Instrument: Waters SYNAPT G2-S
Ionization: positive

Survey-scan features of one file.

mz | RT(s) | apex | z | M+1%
516.294 | 805 | 7.7e2 | - | -
553.259 | 805 | 7.0e2 | - | -
461.230 | 805 | 1.3e3 | - | -
712.063 | 805 | 8.4e2 | - | -
590.339 | 805 | 6.4e2 | - | -
626.351 | 805 | 6.1e2 | - | -
607.054 | 806 | 1.2e3 | - | -
636.314 | 806 | 9.4e2 | - | -
635.303 | 806 | 7.6e2 | - | -
455.223 | 806 | 5.6e2 | - | -
402.733 | 808 | 1.3e3 | - | -
503.288 | 808 | 1.3e3 | - | -
464.248 | 808 | 1.3e3 | 1 | 32
311.189 | 808 | 1.2e3 | - | -
275.182 | 808 | 1.2e3 | - | -
449.200 | 808 | 9.9e2 | - | -
199.148 | 808 | 8.9e2 | - | -
662.059 | 808 | 6.0e2 | - | -
577.331 | 808 | 5.9e2 | - | -
530.287 | 809 | 1.0e3 | 1 | 37
573.318 | 809 | 6.4e2 | - | -
342.229 | 809 | 6.2e2 | - | -
454.235 | 809 | 6.1e2 | - | -
466.226 | 809 | 5.7e2 | - | -
711.066 | 811 | 1.0e3 | - | -
715.060 | 811 | 9.8e2 | - | -
449.261 | 811 | 9.5e2 | - | -
499.245 | 811 | 7.5e2 | - | -
360.195 | 813 | 7.8e2 | 1 | 32
445.253 | 813 | 7.2e2 | - | -
603.067 | 813 | 5.7e2 | - | -
343.226 | 814 | 1.2e3 | - | -
189.057 | 816 | 1.0e3 | - | -
365.233 | 818 | 8.6e2 | - | -
658.063 | 818 | 7.5e2 | - | -
200.128 | 819 | 5.6e2 | - | -
310.708 | 819 | 5.9e2 | 2 | 43
268.154 | 819 | 5.8e2 | - | -
603.063 | 819 | 5.6e2 | 1 | 48
625.360 | 820 | 1.3e3 | - | -
636.320 | 820 | 1.1e3 | - | -
554.055 | 820 | 8.6e2 | - | -
280.671 | 820 | 8.5e2 | - | -
162.102 | 820 | 7.1e2 | - | -
522.274 | 820 | 6.6e2 | - | -
488.277 | 820 | 6.5e2 | - | -
515.274 | 820 | 6.0e2 | - | -
445.255 | 820 | 5.7e2 | - | -
503.050 | 820 | 1.3e3 | - | -
713.063 | 820 | 1.3e3 | 1 | 56
504.280 | 820 | 1.1e3 | - | -
560.328 | 820 | 1.1e3 | - | -
478.265 | 820 | 1.0e3 | - | -
490.260 | 820 | 9.5e2 | - | -
302.181 | 820 | 6.2e2 | - | -
712.065 | 820 | 6.1e2 | - | -
573.310 | 820 | 5.6e2 | - | -
311.692 | 820 | 5.6e2 | 2 | 61
306.216 | 820 | 1.1e3 | - | -
60.081 | 820 | 7.6e2 | - | -
427.234 | 820 | 6.9e2 | - | -
429.204 | 820 | 6.1e2 | - | -
605.063 | 821 | 1.1e3 | - | -
221.029 | 821 | 1.1e3 | - | -
359.163 | 821 | 1.1e3 | 1 | 39
432.250 | 821 | 1.0e3 | - | -
559.299 | 821 | 9.1e2 | - | -
616.323 | 821 | 8.1e2 | - | -
702.349 | 821 | 7.1e2 | - | -
583.346 | 824 | 8.2e2 | - | -
660.059 | 824 | 7.7e2 | - | -
389.181 | 824 | 7.6e2 | - | -
465.259 | 824 | 6.9e2 | - | -
427.225 | 824 | 6.7e2 | - | -
581.355 | 824 | 6.6e2 | - | -
643.371 | 824 | 6.2e2 | - | -
343.718 | 824 | 5.8e2 | - | -
679.328 | 826 | 1.3e3 | - | -
479.279 | 826 | 8.7e2 | - | -
626.348 | 826 | 7.3e2 | - | -
239.139 | 826 | 6.7e2 | - | -
373.738 | 826 | 6.2e2 | - | -
245.066 | 827 | 8.6e2 | - | -
822.367 | 827 | 8.1e2 | 1 | 55
500.297 | 827 | 6.3e2 | - | -
275.179 | 829 | 8.8e2 | - | -
521.270 | 830 | 1.2e3 | - | -
582.337 | 831 | 9.1e2 | - | -
516.286 | 831 | 8.6e2 | - | -
327.234 | 831 | 6.9e2 | - | -
297.199 | 831 | 6.4e2 | - | -
311.187 | 832 | 7.0e2 | - | -
514.315 | 833 | 1.0e3 | - | -
605.067 | 833 | 6.8e2 | - | -
261.704 | 833 | 5.6e2 | - | -
327.228 | 834 | 1.3e3 | - | -
359.218 | 834 | 1.1e3 | - | -
520.288 | 834 | 8.6e2 | - | -
366.257 | 834 | 6.6e2 | - | -
442.058 | 834 | 1.0e3 | - | -
632.301 | 834 | 6.8e2 | - | -
365.227 | 837 | 1.3e3 | - | -
338.049 | 837 | 1.1e3 | - | -
292.138 | 837 | 1.0e3 | - | -
626.343 | 839 | 7.2e2 | - | -
599.349 | 841 | 1.1e3 | - | -
239.146 | 841 | 7.8e2 | - | -
450.047 | 841 | 7.5e2 | - | -
327.218 | 841 | 9.3e2 | - | -
493.289 | 842 | 1.2e3 | - | -
311.689 | 842 | 6.2e2 | - | -
228.684 | 843 | 9.2e2 | - | -
309.707 | 844 | 6.7e2 | - | -
345.718 | 844 | 7.1e2 | 2 | 58
552.059 | 846 | 9.2e2 | - | -
513.279 | 846 | 9.0e2 | - | -
403.233 | 846 | 8.6e2 | 2 | 52
490.265 | 846 | 8.1e2 | - | -
626.358 | 846 | 7.6e2 | - | -
486.299 | 846 | 7.1e2 | - | -
371.231 | 846 | 5.9e2 | - | -
433.206 | 846 | 5.7e2 | - | -
605.061 | 847 | 1.2e3 | - | -
583.343 | 847 | 8.2e2 | - | -
603.064 | 847 | 7.1e2 | - | -
560.316 | 851 | 1.2e3 | - | -
227.174 | 851 | 1.1e3 | - | -
365.726 | 851 | 7.4e2 | - | -
644.354 | 851 | 7.1e2 | - | -
582.341 | 852 | 1.1e3 | - | -
365.237 | 852 | 7.1e2 | - | -
391.051 | 854 | 9.6e2 | - | -
340.046 | 854 | 9.4e2 | - | -
258.115 | 854 | 8.0e2 | - | -
609.056 | 854 | 7.7e2 | - | -
365.155 | 854 | 5.9e2 | - | -
445.053 | 854 | 5.7e2 | - | -
505.046 | 854 | 5.7e2 | - | -
277.038 | 855 | 9.5e2 | - | -
556.051 | 855 | 6.6e2 | - | -
582.335 | 857 | 1.1e3 | - | -
504.285 | 857 | 7.6e2 | - | -
368.724 | 857 | 6.1e2 | - | -
516.295 | 857 | 1.2e3 | - | -
526.291 | 857 | 6.4e2 | - | -
262.196 | 857 | 6.0e2 | - | -
297.714 | 857 | 5.6e2 | - | -
607.059 | 858 | 1.1e3 | - | -
189.057 | 858 | 9.4e2 | - | -
422.236 | 858 | 8.5e2 | - | -
315.137 | 858 | 7.7e2 | - | -
395.047 | 858 | 6.3e2 | - | -
626.363 | 858 | 5.8e2 | - | -
283.202 | 860 | 7.9e2 | - | -
427.231 | 860 | 7.8e2 | - | -
279.673 | 860 | 7.3e2 | - | -
359.723 | 862 | 1.1e3 | - | -
708.336 | 862 | 6.2e2 | - | -
345.717 | 862 | 6.1e2 | - | -
393.050 | 864 | 8.6e2 | - | -
529.302 | 864 | 7.6e2 | - | -
313.184 | 864 | 6.5e2 | - | -
327.234 | 866 | 8.3e2 | - | -
255.187 | 866 | 7.9e2 | - | -
644.359 | 866 | 6.2e2 | - | -
319.084 | 867 | 1.0e3 | - | -
343.228 | 867 | 1.2e3 | - | -
616.322 | 867 | 5.7e2 | - | -
713.064 | 868 | 1.1e3 | - | -
546.323 | 870 | 1.1e3 | - | -
347.163 | 870 | 1.0e3 | - | -
603.067 | 870 | 6.8e2 | - | -
302.178 | 871 | 1.0e3 | - | -
324.710 | 871 | 7.0e2 | - | -
450.257 | 871 | 5.7e2 | - | -
343.221 | 871 | 1.2e3 | - | -
516.289 | 871 | 7.3e2 | - | -
554.056 | 872 | 7.1e2 | - | -
199.148 | 875 | 9.8e2 | - | -
520.280 | 875 | 6.2e2 | - | -
449.200 | 877 | 7.1e2 | - | -
255.190 | 877 | 6.1e2 | - | -
626.353 | 878 | 1.0e3 | - | -
241.674 | 878 | 7.1e2 | - | -
350.718 | 878 | 6.8e2 | - | -
256.100 | 878 | 6.5e2 | - | -
593.290 | 878 | 5.7e2 | - | -
435.250 | 878 | 1.2e3 | - | -
327.229 | 878 | 1.2e3 | - | -
516.297 | 878 | 9.7e2 | - | -
500.279 | 878 | 8.1e2 | - | -
313.211 | 878 | 7.9e2 | - | -
294.668 | 878 | 7.7e2 | - | -
343.724 | 878 | 7.6e2 | - | -
425.238 | 878 | 7.5e2 | - | -
356.271 | 878 | 7.0e2 | - | -
192.139 | 878 | 6.7e2 | - | -
424.279 | 878 | 6.7e2 | - | -
385.232 | 878 | 6.1e2 | - | -
566.290 | 878 | 6.0e2 | - | -
